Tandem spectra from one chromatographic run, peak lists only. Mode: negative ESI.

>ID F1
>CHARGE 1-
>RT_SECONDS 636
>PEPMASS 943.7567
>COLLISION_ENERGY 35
{95.9115, 50}
{98.0705, 47}
{116.8724, 99}
{177.1507, 78}
{429.6837, 83}
{430.7382, 86}
{441.0005, 100}
{452.9033, 84}
{495.5485, 94}
{556.7624, 99}
$$$$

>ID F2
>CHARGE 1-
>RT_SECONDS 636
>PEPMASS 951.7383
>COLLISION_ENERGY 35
{106.0548, 50}
{117.0426, 55}
{133.1049, 68}
{138.1785, 82}
{173.0733, 66}
{220.9521, 80}
{442.9245, 100}
{448.8975, 86}
{513.8328, 88}
{598.4626, 85}
$$$$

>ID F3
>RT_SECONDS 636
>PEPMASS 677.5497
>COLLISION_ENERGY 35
{106.9778, 30}
{356.7061, 28}
{559.8189, 29}
{677.5510, 100}
$$$$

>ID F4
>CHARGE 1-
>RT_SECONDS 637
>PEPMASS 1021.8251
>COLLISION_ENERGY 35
{114.8810, 44}
{121.9229, 49}
{318.6878, 67}
{320.0379, 76}
{388.1350, 77}
{518.3799, 87}
{681.9132, 100}
{764.0951, 94}
{825.4828, 83}
$$$$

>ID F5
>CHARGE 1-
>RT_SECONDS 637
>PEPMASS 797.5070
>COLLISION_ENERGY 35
{155.9072, 10}
{176.1507, 10}
{192.8510, 11}
{218.9940, 14}
{253.9486, 12}
{345.7757, 14}
{403.8745, 13}
{619.4050, 100}
{729.4376, 15}
{751.5016, 70}
$$$$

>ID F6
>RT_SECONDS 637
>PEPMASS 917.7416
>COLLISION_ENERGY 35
{111.1027, 36}
{151.8384, 51}
{167.2154, 42}
{202.2039, 43}
{258.7474, 47}
{329.2190, 52}
{342.6851, 47}
{446.0079, 49}
{602.6724, 63}
{739.5890, 100}
$$$$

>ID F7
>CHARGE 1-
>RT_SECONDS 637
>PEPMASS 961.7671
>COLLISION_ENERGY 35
{135.0133, 31}
{141.8958, 38}
{266.7321, 49}
{272.9053, 47}
{281.2463, 100}
{302.8803, 55}
{389.7933, 57}
{408.9547, 45}
{479.1589, 58}
{544.1071, 58}
$$$$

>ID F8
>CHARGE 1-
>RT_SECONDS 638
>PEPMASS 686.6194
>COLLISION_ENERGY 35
{140.1627, 20}
{307.9568, 19}
{320.2161, 21}
{495.6626, 25}
{508.3253, 100}
{538.5644, 24}
{640.4179, 59}
{644.6329, 21}
$$$$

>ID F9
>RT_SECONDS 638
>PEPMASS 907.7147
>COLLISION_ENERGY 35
{98.1154, 42}
{122.9592, 69}
{139.0732, 58}
{279.2939, 90}
{379.2760, 84}
{384.4711, 95}
{615.4790, 85}
{696.1962, 100}
{747.1187, 95}
$$$$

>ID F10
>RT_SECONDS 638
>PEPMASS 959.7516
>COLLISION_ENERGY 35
{161.9105, 70}
{168.2175, 77}
{184.2211, 70}
{266.2344, 83}
{365.9145, 93}
{437.3250, 96}
{452.0857, 91}
{538.4317, 100}
{622.6200, 100}
$$$$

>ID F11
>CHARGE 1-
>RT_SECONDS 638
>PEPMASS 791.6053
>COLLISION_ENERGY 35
{240.1723, 9}
{269.0083, 10}
{327.2245, 9}
{357.2424, 9}
{436.1545, 8}
{627.5186, 50}
{655.5502, 100}
{699.5596, 11}
{745.5995, 97}
{754.7612, 9}
$$$$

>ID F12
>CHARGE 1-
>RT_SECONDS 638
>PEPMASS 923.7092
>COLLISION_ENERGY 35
{176.7921, 32}
{185.0423, 36}
{185.9787, 34}
{220.1094, 34}
{263.9880, 35}
{295.9914, 35}
{385.3100, 43}
{743.6078, 58}
{744.6046, 92}
{745.6030, 100}
$$$$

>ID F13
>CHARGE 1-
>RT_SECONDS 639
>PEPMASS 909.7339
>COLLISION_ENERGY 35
{116.8537, 5}
{120.3962, 6}
{120.5249, 5}
{136.3867, 6}
{136.5620, 6}
{173.4033, 100}
{173.4129, 28}
{183.6227, 6}
{308.3832, 9}
{611.6946, 8}
$$$$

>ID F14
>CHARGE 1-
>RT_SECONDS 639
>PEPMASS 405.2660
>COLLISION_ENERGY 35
{64.0444, 3}
{99.0064, 3}
{162.8761, 4}
{221.9076, 3}
{245.0222, 3}
{314.2583, 8}
{331.2654, 10}
{332.2687, 100}
{360.2641, 9}
$$$$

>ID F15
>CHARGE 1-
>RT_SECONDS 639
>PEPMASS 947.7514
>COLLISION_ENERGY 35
{169.7956, 47}
{186.7754, 51}
{258.0698, 54}
{262.0321, 55}
{277.6920, 69}
{328.9080, 59}
{349.1300, 65}
{769.6354, 100}
{803.3238, 60}
{876.9733, 61}
$$$$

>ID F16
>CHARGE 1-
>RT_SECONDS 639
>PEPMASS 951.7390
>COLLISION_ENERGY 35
{109.8609, 46}
{162.0618, 66}
{223.9704, 71}
{224.2527, 79}
{278.1212, 80}
{391.3122, 100}
{413.4407, 73}
{819.5849, 99}
$$$$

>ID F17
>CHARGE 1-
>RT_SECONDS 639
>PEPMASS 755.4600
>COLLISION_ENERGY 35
{120.0548, 7}
{155.9104, 8}
{201.8260, 11}
{388.8284, 13}
{422.2552, 11}
{577.3579, 100}
{619.4046, 55}
{671.2235, 12}
{709.4545, 84}
$$$$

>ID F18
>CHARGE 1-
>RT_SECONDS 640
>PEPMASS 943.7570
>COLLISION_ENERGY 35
{98.0094, 47}
{133.9159, 62}
{162.1262, 79}
{283.2923, 90}
{332.2909, 98}
{441.0473, 89}
{467.3522, 92}
{489.0405, 100}
{896.2383, 97}
$$$$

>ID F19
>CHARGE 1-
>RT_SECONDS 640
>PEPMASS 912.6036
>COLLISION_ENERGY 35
{220.7644, 4}
{453.1327, 5}
{510.5657, 5}
{646.8385, 5}
{675.7918, 6}
{732.1205, 5}
{745.5085, 7}
{776.5507, 19}
{850.5659, 5}
{866.5973, 100}
$$$$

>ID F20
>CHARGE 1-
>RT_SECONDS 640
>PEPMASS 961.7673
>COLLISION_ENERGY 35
{109.9046, 20}
{133.0192, 24}
{165.8570, 28}
{176.9664, 25}
{187.0514, 35}
{281.2475, 100}
{571.2601, 34}
{749.6344, 35}
$$$$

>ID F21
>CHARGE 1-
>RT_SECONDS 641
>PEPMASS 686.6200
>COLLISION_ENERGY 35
{161.8758, 23}
{173.1992, 20}
{363.8724, 20}
{375.2361, 21}
{472.7190, 18}
{480.2959, 24}
{508.3238, 86}
{542.1146, 20}
{640.4199, 100}
$$$$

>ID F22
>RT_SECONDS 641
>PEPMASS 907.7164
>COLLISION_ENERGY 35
{98.9069, 28}
{114.8386, 36}
{125.9127, 36}
{147.0147, 37}
{170.0201, 37}
{195.7916, 44}
{239.7682, 54}
{368.2845, 60}
{436.7970, 62}
{861.6287, 100}
$$$$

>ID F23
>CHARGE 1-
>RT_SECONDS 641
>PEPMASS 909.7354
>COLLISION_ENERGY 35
{103.9440, 55}
{108.8757, 62}
{263.3260, 78}
{331.1197, 90}
{350.0313, 100}
{360.7136, 89}
{453.7778, 100}
{490.1717, 89}
$$$$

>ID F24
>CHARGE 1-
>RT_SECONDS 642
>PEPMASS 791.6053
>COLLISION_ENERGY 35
{206.1678, 6}
{284.2731, 7}
{408.0822, 6}
{480.1790, 6}
{501.0953, 8}
{627.5175, 25}
{655.5499, 100}
{699.5536, 8}
{745.3984, 8}
{745.5999, 52}
$$$$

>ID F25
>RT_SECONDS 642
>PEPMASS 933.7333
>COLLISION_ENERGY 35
{141.0128, 68}
{165.1263, 66}
{171.9548, 70}
{226.2384, 66}
{298.9143, 83}
{306.3216, 71}
{334.7334, 76}
{481.4483, 75}
{600.4066, 77}
{887.3168, 100}
$$$$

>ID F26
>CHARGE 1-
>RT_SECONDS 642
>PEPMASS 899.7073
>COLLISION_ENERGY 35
{92.8796, 38}
{117.9594, 60}
{130.0349, 64}
{182.1845, 98}
{208.8169, 78}
{493.5143, 95}
{585.1964, 90}
{756.7937, 94}
{802.4164, 100}
$$$$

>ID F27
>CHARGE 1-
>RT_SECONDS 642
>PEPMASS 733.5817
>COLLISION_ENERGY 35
{144.8172, 13}
{302.8060, 14}
{473.2119, 17}
{480.4332, 16}
{497.3478, 18}
{523.6483, 18}
{610.0941, 16}
{627.5192, 100}
{687.4302, 37}
{687.5764, 92}
$$$$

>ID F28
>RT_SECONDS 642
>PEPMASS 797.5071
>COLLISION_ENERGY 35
{113.8702, 5}
{145.1129, 6}
{369.0624, 8}
{455.0842, 9}
{489.4168, 8}
{619.4048, 100}
{734.1001, 8}
{751.5012, 62}
$$$$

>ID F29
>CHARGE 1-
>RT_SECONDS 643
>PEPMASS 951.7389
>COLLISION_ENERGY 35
{104.9101, 50}
{108.9052, 56}
{131.1469, 72}
{148.9759, 68}
{185.1528, 85}
{268.9333, 75}
{281.2469, 97}
{361.9249, 100}
{363.8159, 79}
{710.8110, 92}
$$$$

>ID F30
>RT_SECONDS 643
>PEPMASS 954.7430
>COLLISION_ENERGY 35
{100.9630, 3}
{689.4992, 2}
{776.5471, 31}
{785.5786, 2}
{801.5706, 4}
{807.1381, 2}
{814.3103, 2}
{908.6431, 100}
$$$$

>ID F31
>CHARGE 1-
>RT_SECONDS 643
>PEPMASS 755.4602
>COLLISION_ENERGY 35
{181.8433, 12}
{284.8518, 11}
{333.2593, 12}
{385.8125, 11}
{391.1308, 14}
{470.9093, 14}
{577.3574, 86}
{619.4034, 52}
{709.4548, 100}
{732.2898, 17}
$$$$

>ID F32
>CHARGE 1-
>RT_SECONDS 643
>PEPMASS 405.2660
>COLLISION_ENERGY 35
{85.9461, 4}
{115.9314, 4}
{120.0705, 4}
{236.9665, 4}
{262.3018, 4}
{314.2590, 10}
{320.9326, 4}
{331.2666, 13}
{332.2686, 100}
{360.2631, 6}
$$$$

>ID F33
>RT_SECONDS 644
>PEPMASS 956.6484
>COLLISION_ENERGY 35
{207.8315, 12}
{362.8024, 14}
{501.9080, 14}
{528.1791, 15}
{626.9337, 14}
{670.3509, 14}
{671.0033, 14}
{778.5446, 47}
{820.5850, 23}
{910.6449, 100}
$$$$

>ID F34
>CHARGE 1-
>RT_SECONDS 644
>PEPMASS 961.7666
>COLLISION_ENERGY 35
{100.0859, 28}
{111.1073, 29}
{120.9902, 36}
{281.2473, 100}
{327.8829, 48}
{642.2562, 47}
$$$$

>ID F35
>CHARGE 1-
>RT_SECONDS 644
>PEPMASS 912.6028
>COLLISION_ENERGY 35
{263.0142, 4}
{308.9232, 4}
{428.2493, 4}
{445.6535, 4}
{493.3010, 4}
{745.5068, 4}
{759.5224, 8}
{776.5483, 26}
{850.5645, 6}
{866.5972, 100}
$$$$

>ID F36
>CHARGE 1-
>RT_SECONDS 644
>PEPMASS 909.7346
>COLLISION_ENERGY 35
{139.8211, 69}
{198.9253, 68}
{306.9905, 80}
{307.0108, 76}
{394.0004, 82}
{666.5732, 95}
{690.0757, 100}
{709.4893, 88}
{754.2056, 91}
{787.2167, 98}
$$$$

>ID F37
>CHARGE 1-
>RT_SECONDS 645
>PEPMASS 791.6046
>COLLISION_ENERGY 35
{157.8842, 5}
{406.7451, 6}
{518.6223, 6}
{521.9056, 6}
{627.5175, 31}
{655.5503, 100}
{666.2527, 6}
{699.5536, 9}
{745.4024, 10}
{745.5998, 73}
$$$$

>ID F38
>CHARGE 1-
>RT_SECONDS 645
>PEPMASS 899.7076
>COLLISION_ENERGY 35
{102.9784, 43}
{112.9854, 52}
{139.0064, 100}
{150.8765, 50}
{220.9268, 80}
{250.7924, 69}
{257.8197, 79}
{309.8988, 62}
{684.1352, 78}
{738.6189, 93}
$$$$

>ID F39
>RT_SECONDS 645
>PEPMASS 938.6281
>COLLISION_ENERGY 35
{118.9241, 7}
{161.0930, 6}
{304.7238, 7}
{371.8336, 7}
{373.0855, 8}
{676.9061, 9}
{760.5263, 15}
{795.6403, 8}
{876.5836, 8}
{892.6222, 100}
$$$$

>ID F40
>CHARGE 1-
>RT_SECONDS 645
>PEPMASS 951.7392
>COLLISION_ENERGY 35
{132.0625, 57}
{152.8616, 66}
{167.1077, 67}
{171.1998, 60}
{178.0049, 77}
{179.1065, 67}
{196.9122, 75}
{337.6708, 83}
{412.7787, 82}
{690.7618, 100}
$$$$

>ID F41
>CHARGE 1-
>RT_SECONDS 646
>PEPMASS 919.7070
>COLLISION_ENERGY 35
{609.5084, 3}
{610.5140, 3}
{628.5214, 2}
{741.6047, 23}
{742.6074, 100}
{760.6152, 2}
{874.7036, 54}
$$$$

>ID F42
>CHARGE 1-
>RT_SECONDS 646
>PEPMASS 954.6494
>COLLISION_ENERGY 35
{228.2823, 3}
{258.0932, 3}
{334.7225, 4}
{567.3605, 3}
{622.2067, 4}
{777.5453, 35}
{791.5939, 4}
{819.5832, 15}
{891.6338, 5}
{909.6459, 100}
$$$$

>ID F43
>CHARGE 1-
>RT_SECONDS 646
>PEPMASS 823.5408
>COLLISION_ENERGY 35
{94.1159, 3}
{101.1177, 3}
{363.2274, 6}
{473.6956, 6}
{777.5341, 100}
$$$$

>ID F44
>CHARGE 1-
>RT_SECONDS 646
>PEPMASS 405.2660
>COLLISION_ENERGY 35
{72.0509, 5}
{142.1708, 5}
{217.8392, 5}
{314.2604, 7}
{331.2666, 11}
{332.2688, 100}
{360.2635, 7}
{367.4067, 6}
$$$$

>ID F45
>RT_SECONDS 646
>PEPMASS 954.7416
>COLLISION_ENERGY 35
{100.9631, 3}
{335.9779, 2}
{339.0831, 2}
{402.0820, 2}
{515.6871, 2}
{611.8342, 2}
{648.0081, 2}
{776.5464, 26}
{890.6321, 5}
{908.6428, 100}
$$$$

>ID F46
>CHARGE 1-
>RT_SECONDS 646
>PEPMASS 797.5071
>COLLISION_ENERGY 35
{98.0523, 6}
{111.0036, 6}
{252.8595, 10}
{335.7457, 12}
{370.3905, 10}
{487.3089, 15}
{619.4048, 100}
{751.5007, 76}
{773.6669, 11}
$$$$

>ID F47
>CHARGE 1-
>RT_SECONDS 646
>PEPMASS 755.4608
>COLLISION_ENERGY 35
{190.0876, 12}
{222.9476, 14}
{270.1852, 15}
{275.9597, 17}
{289.7142, 17}
{309.7135, 15}
{327.1123, 16}
{577.3575, 97}
{619.4045, 62}
{709.4527, 100}
$$$$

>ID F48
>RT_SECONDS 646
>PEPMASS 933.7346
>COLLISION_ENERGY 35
{98.0000, 44}
{99.9004, 52}
{130.9942, 66}
{161.9151, 72}
{178.1517, 81}
{189.1568, 83}
{335.4127, 93}
{430.9938, 100}
{513.7637, 86}
{637.1319, 95}
$$$$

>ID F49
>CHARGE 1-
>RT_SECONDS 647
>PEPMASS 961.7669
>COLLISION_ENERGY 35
{101.0993, 39}
{103.0537, 33}
{103.8598, 29}
{151.8875, 48}
{155.8195, 52}
{281.2466, 100}
{345.1849, 81}
{358.3501, 58}
{363.7409, 58}
$$$$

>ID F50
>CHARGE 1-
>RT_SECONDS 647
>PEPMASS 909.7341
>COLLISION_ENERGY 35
{148.9888, 58}
{172.0253, 69}
{179.8127, 84}
{397.3190, 92}
{829.3963, 100}
$$$$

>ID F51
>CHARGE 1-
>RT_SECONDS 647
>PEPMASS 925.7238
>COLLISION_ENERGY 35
{106.1151, 17}
{159.9018, 21}
{175.8129, 22}
{186.1963, 26}
{212.9516, 25}
{261.7496, 25}
{369.3011, 27}
{747.5400, 37}
{768.4491, 30}
{819.5817, 100}
$$$$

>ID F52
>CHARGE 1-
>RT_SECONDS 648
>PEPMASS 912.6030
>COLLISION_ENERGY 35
{124.1504, 3}
{142.9514, 3}
{347.9748, 5}
{351.1843, 5}
{382.8875, 4}
{398.4378, 5}
{420.7309, 5}
{776.5474, 27}
{792.5364, 5}
{866.5967, 100}
$$$$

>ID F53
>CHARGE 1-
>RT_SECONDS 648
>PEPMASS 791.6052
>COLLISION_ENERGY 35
{202.7766, 7}
{231.9836, 6}
{337.9077, 7}
{560.7027, 8}
{609.5094, 10}
{627.5183, 36}
{653.3717, 7}
{655.5500, 100}
{699.5559, 10}
{745.5999, 82}
$$$$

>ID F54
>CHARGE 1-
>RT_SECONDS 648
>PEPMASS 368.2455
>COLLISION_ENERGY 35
{66.9668, 26}
{88.0235, 23}
{96.0788, 23}
{203.7647, 24}
{224.0755, 55}
{251.1561, 26}
{296.0963, 28}
{324.0919, 100}
{358.8708, 29}
{362.9201, 26}
$$$$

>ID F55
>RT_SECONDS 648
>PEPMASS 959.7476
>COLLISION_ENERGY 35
{201.0027, 64}
{278.1011, 81}
{312.0973, 94}
{362.8075, 77}
{419.3058, 92}
{444.2335, 83}
{559.9234, 80}
{756.8702, 74}
{798.7607, 100}
{811.1324, 90}
$$$$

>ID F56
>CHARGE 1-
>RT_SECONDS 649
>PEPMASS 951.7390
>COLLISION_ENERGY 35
{105.0767, 54}
{123.1379, 52}
{206.2592, 78}
{242.0168, 85}
{429.6505, 100}
{886.8223, 93}
$$$$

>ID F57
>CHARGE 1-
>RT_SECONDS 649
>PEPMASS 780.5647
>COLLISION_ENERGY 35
{132.0443, 57}
{212.8896, 70}
{228.1295, 86}
{609.3947, 84}
{734.7007, 100}
$$$$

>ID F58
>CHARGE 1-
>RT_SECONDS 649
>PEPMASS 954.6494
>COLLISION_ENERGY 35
{272.3020, 9}
{297.3586, 10}
{303.8635, 9}
{313.7505, 9}
{345.0148, 10}
{778.5433, 42}
{820.5872, 20}
{910.6456, 100}
$$$$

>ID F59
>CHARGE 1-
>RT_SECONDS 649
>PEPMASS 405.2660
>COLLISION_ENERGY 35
{64.9033, 3}
{65.0375, 4}
{68.9712, 3}
{95.9596, 3}
{202.9844, 4}
{314.2588, 13}
{331.2661, 8}
{332.2686, 100}
{360.2642, 8}
$$$$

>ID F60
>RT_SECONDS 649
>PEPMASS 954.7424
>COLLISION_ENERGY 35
{158.0312, 2}
{284.2198, 3}
{299.2084, 2}
{417.2547, 3}
{518.9597, 3}
{776.5469, 24}
{801.5712, 5}
{817.2933, 3}
{908.5395, 4}
{908.6430, 100}
$$$$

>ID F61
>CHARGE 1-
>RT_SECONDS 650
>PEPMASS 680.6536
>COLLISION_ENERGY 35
{93.1163, 100}
{302.6873, 78}
{395.9059, 75}
{403.4731, 91}
{475.5628, 85}
{488.3706, 86}
{528.8224, 84}
{545.1363, 92}
$$$$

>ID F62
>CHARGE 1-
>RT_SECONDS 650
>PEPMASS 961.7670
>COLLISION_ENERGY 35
{125.9904, 57}
{135.1254, 56}
{179.1257, 68}
{281.2470, 100}
{449.5415, 88}
{490.2896, 99}
{677.0419, 80}
{726.4812, 90}
{876.5717, 84}
{949.8469, 94}
$$$$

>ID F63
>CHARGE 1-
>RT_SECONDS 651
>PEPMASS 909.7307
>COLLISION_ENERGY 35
{93.9359, 36}
{100.0859, 58}
{126.0637, 60}
{138.1175, 61}
{142.0896, 66}
{435.3675, 77}
{495.1871, 74}
{527.1364, 81}
{707.8390, 100}
$$$$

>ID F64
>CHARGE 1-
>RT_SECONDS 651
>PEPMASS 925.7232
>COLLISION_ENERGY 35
{138.1376, 53}
{162.0897, 60}
{228.8034, 66}
{341.6761, 64}
{348.9868, 67}
{470.3513, 70}
{625.4015, 79}
{697.7290, 68}
{794.4864, 71}
{820.5866, 100}
$$$$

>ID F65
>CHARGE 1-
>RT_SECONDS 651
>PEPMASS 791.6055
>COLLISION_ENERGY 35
{141.9012, 5}
{147.1228, 5}
{172.1453, 5}
{246.1046, 5}
{487.5506, 5}
{545.8483, 6}
{627.5190, 40}
{655.5502, 100}
{745.5986, 42}
{774.8024, 6}
$$$$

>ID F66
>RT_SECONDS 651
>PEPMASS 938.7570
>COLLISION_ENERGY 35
{119.0965, 4}
{141.8139, 5}
{181.1339, 5}
{181.8919, 4}
{181.9338, 4}
{239.7924, 5}
{478.4652, 5}
{547.5973, 5}
{760.5258, 12}
{892.6226, 100}
$$$$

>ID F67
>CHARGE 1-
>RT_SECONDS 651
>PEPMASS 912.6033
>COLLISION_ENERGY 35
{267.1955, 4}
{285.0634, 5}
{318.7323, 6}
{375.3534, 5}
{441.6982, 5}
{451.1545, 6}
{745.5051, 9}
{759.5256, 10}
{776.5469, 27}
{866.5973, 100}
$$$$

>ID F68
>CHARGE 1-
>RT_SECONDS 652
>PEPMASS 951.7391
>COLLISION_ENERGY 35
{109.0503, 60}
{111.8646, 60}
{111.9714, 61}
{177.1933, 90}
{196.0524, 74}
{315.2268, 82}
{328.9989, 84}
{826.1589, 100}
{827.4249, 100}
{922.0520, 93}
$$$$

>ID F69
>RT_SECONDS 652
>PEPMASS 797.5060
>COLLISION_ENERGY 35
{104.9066, 7}
{116.9771, 8}
{144.0079, 10}
{163.1098, 9}
{177.1343, 11}
{440.0844, 11}
{469.1723, 12}
{619.4043, 100}
{680.0889, 11}
{751.5018, 65}
$$$$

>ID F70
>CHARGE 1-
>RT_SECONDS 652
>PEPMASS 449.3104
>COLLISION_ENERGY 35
{81.9996, 75}
{103.8805, 71}
{113.9483, 80}
{276.2758, 85}
{314.3805, 100}
$$$$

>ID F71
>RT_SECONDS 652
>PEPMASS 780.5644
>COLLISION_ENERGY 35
{87.9963, 12}
{107.8824, 15}
{278.7050, 28}
{310.0577, 31}
{401.3070, 27}
{406.0914, 28}
{629.5676, 31}
{734.7004, 100}
{738.3939, 32}
$$$$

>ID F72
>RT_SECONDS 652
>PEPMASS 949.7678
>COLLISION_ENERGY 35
{95.9857, 44}
{109.9671, 53}
{144.1035, 70}
{254.8004, 79}
{404.0015, 100}
{465.4106, 100}
{607.4693, 86}
{682.1011, 92}
{816.1149, 93}
$$$$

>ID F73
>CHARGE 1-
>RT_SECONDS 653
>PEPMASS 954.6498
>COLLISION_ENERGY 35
{323.0663, 7}
{516.2070, 9}
{553.5603, 8}
{650.1655, 7}
{777.5449, 8}
{778.5450, 36}
{820.5853, 22}
{892.6321, 8}
{910.6456, 100}
{915.4526, 8}
$$$$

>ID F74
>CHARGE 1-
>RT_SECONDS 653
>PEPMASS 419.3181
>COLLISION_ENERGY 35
{89.0239, 73}
{110.8598, 26}
{123.9384, 31}
{174.9555, 28}
{249.8446, 27}
{279.8459, 29}
{306.6678, 26}
{357.2812, 100}
$$$$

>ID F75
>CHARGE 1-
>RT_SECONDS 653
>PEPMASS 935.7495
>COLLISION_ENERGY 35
{231.1062, 67}
{239.8105, 68}
{435.4396, 73}
{513.8740, 74}
{573.8782, 76}
{611.9717, 100}
{777.4955, 74}
{787.5449, 75}
{839.5890, 80}
{843.5764, 94}
$$$$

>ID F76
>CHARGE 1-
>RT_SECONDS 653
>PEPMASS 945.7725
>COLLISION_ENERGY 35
{130.8411, 53}
{159.8933, 62}
{174.9864, 66}
{221.7421, 61}
{226.9468, 62}
{537.3138, 73}
{663.7259, 76}
{767.1390, 100}
{834.8697, 82}
{909.1518, 75}
$$$$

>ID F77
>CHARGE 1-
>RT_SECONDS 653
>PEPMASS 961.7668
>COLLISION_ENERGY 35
{103.9945, 47}
{116.1059, 49}
{226.1574, 64}
{299.0089, 100}
{311.7028, 72}
{344.8785, 72}
{909.8438, 76}
$$$$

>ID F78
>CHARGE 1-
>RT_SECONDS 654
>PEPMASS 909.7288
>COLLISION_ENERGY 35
{109.9510, 51}
{116.9916, 61}
{126.0755, 63}
{126.0908, 58}
{446.0666, 100}
{493.5227, 84}
{562.0547, 91}
{563.6356, 99}
{569.9658, 96}
{594.6310, 96}
$$$$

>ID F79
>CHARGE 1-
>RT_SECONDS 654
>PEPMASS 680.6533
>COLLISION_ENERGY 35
{79.0743, 76}
{117.8772, 74}
{195.2158, 82}
{244.1069, 85}
{261.8161, 77}
{271.2171, 83}
{328.1139, 100}
{436.2182, 78}
{573.4172, 82}
{586.9266, 79}
$$$$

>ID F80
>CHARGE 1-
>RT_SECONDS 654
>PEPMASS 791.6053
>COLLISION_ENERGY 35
{125.0445, 7}
{392.2349, 8}
{609.5085, 14}
{627.5187, 56}
{655.5500, 100}
{666.4633, 9}
{699.5592, 15}
{719.2592, 10}
{745.3968, 11}
{745.5992, 54}
$$$$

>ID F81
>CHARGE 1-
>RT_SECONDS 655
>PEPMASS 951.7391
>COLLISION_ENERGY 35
{108.9025, 52}
{120.0722, 68}
{194.1886, 97}
{227.0697, 79}
{313.7146, 96}
{321.1942, 84}
{334.0354, 100}
{392.3996, 97}
{491.5703, 97}
{494.2697, 95}
$$$$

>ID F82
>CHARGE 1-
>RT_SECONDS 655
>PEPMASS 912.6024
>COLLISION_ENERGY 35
{122.1187, 4}
{144.1842, 4}
{202.0729, 4}
{341.3127, 5}
{430.8873, 5}
{465.7932, 6}
{647.3261, 5}
{759.5212, 7}
{776.5469, 22}
{866.5967, 100}
$$$$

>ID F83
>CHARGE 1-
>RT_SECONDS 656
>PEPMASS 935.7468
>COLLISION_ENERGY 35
{104.9196, 46}
{107.9412, 51}
{212.9386, 95}
{261.8383, 89}
{289.7387, 80}
{327.0504, 98}
{465.8517, 95}
{514.8807, 97}
{634.0176, 100}
{746.6892, 91}
$$$$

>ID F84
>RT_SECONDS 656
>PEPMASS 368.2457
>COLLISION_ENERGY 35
{64.0273, 25}
{96.9058, 26}
{178.0648, 30}
{199.0440, 38}
{224.0761, 58}
{233.7314, 26}
{296.0973, 46}
{324.0916, 100}
{358.8314, 31}
$$$$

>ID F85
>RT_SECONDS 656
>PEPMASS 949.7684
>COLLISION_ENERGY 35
{105.0125, 55}
{115.8380, 74}
{157.8657, 76}
{171.1348, 78}
{180.0527, 76}
{227.9564, 82}
{249.1686, 84}
{856.4271, 100}
$$$$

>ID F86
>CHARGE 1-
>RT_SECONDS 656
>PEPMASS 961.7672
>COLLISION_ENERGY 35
{108.8659, 49}
{127.9035, 53}
{129.0929, 53}
{134.8861, 59}
{138.0922, 51}
{141.8357, 57}
{601.2948, 81}
{614.4814, 77}
{798.9202, 100}
{860.4929, 85}
$$$$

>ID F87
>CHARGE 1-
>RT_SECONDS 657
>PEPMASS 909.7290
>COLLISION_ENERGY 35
{116.9328, 59}
{131.9995, 63}
{138.8484, 74}
{159.0850, 78}
{177.0572, 88}
{183.2147, 77}
{227.2244, 88}
{553.6054, 100}
{767.4460, 96}
{805.4009, 100}
$$$$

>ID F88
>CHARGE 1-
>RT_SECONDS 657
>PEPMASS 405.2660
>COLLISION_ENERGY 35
{131.0763, 5}
{139.1443, 6}
{165.0827, 6}
{166.9640, 5}
{257.8990, 6}
{314.2587, 8}
{322.3605, 6}
{331.2664, 16}
{332.2686, 100}
{360.2644, 8}
$$$$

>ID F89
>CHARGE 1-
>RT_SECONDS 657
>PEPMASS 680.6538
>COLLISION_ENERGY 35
{85.9381, 86}
{94.1289, 88}
{172.8019, 81}
{172.9424, 76}
{233.7439, 78}
{473.2215, 72}
{475.4245, 72}
{479.8513, 72}
{595.8533, 72}
{654.1155, 100}
$$$$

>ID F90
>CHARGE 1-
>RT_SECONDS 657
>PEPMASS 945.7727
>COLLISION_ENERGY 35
{177.0047, 82}
{201.1114, 82}
{332.4110, 85}
{551.6835, 88}
{665.7904, 99}
{740.5737, 100}
{786.9429, 95}
{873.9244, 98}
{906.9001, 95}
{938.9044, 88}
$$$$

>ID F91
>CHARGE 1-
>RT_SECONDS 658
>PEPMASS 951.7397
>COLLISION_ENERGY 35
{102.9672, 56}
{121.8966, 78}
{174.9191, 83}
{296.1966, 100}
$$$$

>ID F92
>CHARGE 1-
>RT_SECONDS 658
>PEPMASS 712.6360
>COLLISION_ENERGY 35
{115.9891, 45}
{174.9565, 65}
{224.0183, 49}
{304.9135, 100}
{377.9709, 60}
$$$$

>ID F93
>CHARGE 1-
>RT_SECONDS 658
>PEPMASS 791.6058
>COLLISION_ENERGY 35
{144.1081, 17}
{149.1677, 16}
{175.9192, 20}
{176.9046, 22}
{217.1696, 21}
{570.3536, 23}
{656.5525, 100}
{746.6018, 96}
$$$$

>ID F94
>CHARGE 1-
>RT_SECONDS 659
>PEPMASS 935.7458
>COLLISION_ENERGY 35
{118.1552, 49}
{277.9850, 100}
{416.9790, 78}
{582.6440, 98}
{802.1164, 98}
{894.6824, 82}
$$$$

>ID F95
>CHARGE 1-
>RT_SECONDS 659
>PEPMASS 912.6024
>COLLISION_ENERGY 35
{97.9344, 5}
{134.0532, 5}
{224.8788, 8}
{242.1331, 7}
{421.4270, 8}
{509.0934, 8}
{548.0364, 8}
{741.8583, 9}
{776.5482, 45}
{866.5970, 100}
$$$$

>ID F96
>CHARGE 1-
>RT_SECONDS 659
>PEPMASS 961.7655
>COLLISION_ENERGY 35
{215.2103, 78}
{260.9766, 88}
{299.9541, 88}
{315.0154, 87}
{343.6620, 75}
{350.1147, 100}
{424.8333, 94}
{604.2036, 86}
{618.1379, 95}
{647.0511, 90}
$$$$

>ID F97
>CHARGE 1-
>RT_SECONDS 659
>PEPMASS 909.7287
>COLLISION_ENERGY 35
{146.8126, 80}
{158.1426, 74}
{159.1421, 96}
{195.7681, 84}
{196.7636, 92}
{211.9907, 85}
{212.8230, 86}
{368.0661, 100}
{495.0564, 97}
{496.4917, 97}
$$$$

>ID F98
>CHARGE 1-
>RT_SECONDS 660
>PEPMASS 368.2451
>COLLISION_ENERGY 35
{74.0211, 41}
{75.9316, 42}
{224.0763, 97}
{258.1647, 42}
{296.0961, 84}
{324.0913, 100}
$$$$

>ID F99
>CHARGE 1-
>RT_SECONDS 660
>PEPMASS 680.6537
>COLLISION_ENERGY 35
{134.0901, 83}
{197.0245, 79}
{554.6760, 100}
{559.6036, 71}
$$$$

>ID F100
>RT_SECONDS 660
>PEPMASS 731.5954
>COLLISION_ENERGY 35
{317.9042, 16}
{441.8942, 16}
{461.3077, 100}
{462.2867, 37}
{463.2896, 54}
{553.3398, 71}
{595.3870, 65}
{662.1874, 17}
{685.4377, 79}
{731.6004, 60}
$$$$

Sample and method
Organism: Homo sapiens
MS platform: Obitrap ID-X Tribrid
Decomposition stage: Fresh
Clinical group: deceased body donor
Time: 2-10 days (fresh, pre-placement)
Method: HILIC, negative ESI, metabolomics
Material: tibial bone
Data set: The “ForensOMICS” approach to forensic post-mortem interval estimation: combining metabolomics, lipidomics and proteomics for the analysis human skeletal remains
